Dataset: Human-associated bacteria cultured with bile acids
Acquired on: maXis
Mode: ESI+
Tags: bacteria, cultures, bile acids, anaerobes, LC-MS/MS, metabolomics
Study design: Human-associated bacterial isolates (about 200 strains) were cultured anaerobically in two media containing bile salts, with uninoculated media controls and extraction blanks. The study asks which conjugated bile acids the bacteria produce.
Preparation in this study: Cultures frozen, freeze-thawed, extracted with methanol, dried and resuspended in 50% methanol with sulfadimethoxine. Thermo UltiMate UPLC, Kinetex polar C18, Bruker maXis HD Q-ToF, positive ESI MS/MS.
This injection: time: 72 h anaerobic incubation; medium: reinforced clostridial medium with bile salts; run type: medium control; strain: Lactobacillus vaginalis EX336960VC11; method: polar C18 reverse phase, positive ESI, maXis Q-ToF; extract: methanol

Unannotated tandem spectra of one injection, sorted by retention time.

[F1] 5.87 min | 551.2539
strong (>30%): 437.2604 438.2606
medium (5-30%): 140.0515 155.0672 431.2467 439.2705 505.2533 506.2480
weak (<5%): 292.9216 414.2352 425.1701 446.2690 488.2285 491.3214

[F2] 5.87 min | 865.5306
strong (>30%): 473.2390
medium (5-30%): 80.9281 437.2644 438.2846 449.1585 449.7984 473.8407 474.2408 475.2397 476.2339 528.8551 627.2009 807.5920 861.4299

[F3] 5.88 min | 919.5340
strong (>30%): 437.2570 851.5375 919.5341
medium (5-30%): 107.9471 397.1868 495.2314 505.2471 509.2700 510.8746 653.2092 752.1733 852.5708 915.5117 916.3910

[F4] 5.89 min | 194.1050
strong (>30%): 107.0311 135.0284
medium (5-30%): 78.9752 91.0322 97.0790 98.0431 108.0336 119.0709 150.0790 167.1050 170.9427 191.9875 194.1049
weak (<5%): 136.9108

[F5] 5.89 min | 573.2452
strong (>30%): 437.2661
medium (5-30%): 254.1102 433.2960 437.3184 438.1901 438.2639 439.2635 455.2672 502.0482 505.2525 543.2483 549.1826 571.2213 573.2375

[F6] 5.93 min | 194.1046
strong (>30%): 107.0306 135.0277
medium (5-30%): 77.0169 81.0514 91.0355 136.0307 149.0590 162.8974 179.0699 194.1007

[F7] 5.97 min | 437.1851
strong (>30%): 437.1895
medium (5-30%): 107.0675 127.0676 128.9354 175.1348 184.8902 198.9837 240.9512 247.1662 267.9430 303.1178 310.1499 394.3474 409.0242

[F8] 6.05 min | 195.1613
strong (>30%): 107.0314 135.0277 136.0329
medium (5-30%): 82.9118 120.0667 131.9349 152.0694 154.0619

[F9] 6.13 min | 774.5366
strong (>30%): 437.1870
medium (5-30%): 90.9586 122.8594 158.9502 226.9411 304.9008 409.1571 438.1930 440.8917 505.2487 550.8387 586.9211 640.7303 654.8655

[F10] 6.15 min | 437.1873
strong (>30%): 437.1880
medium (5-30%): 96.9016 106.9458 129.9391 142.9494 180.9954 184.8789 192.9256 210.1809 239.0823 240.9569 252.9151 273.0901 306.8582

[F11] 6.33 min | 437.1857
strong (>30%): 437.1888
medium (5-30%): 82.9220 93.0129 128.9381 156.9464 158.9490 161.1179 172.9811 184.8747 211.0233 275.1142 283.2533 309.2001 373.2146

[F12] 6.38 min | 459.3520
strong (>30%): 459.3535
medium (5-30%): 90.9576 120.9705 141.0008 164.9093 184.8722 232.9087 240.1218 262.8576 321.8675 332.1366 345.7991 397.7821 456.7403
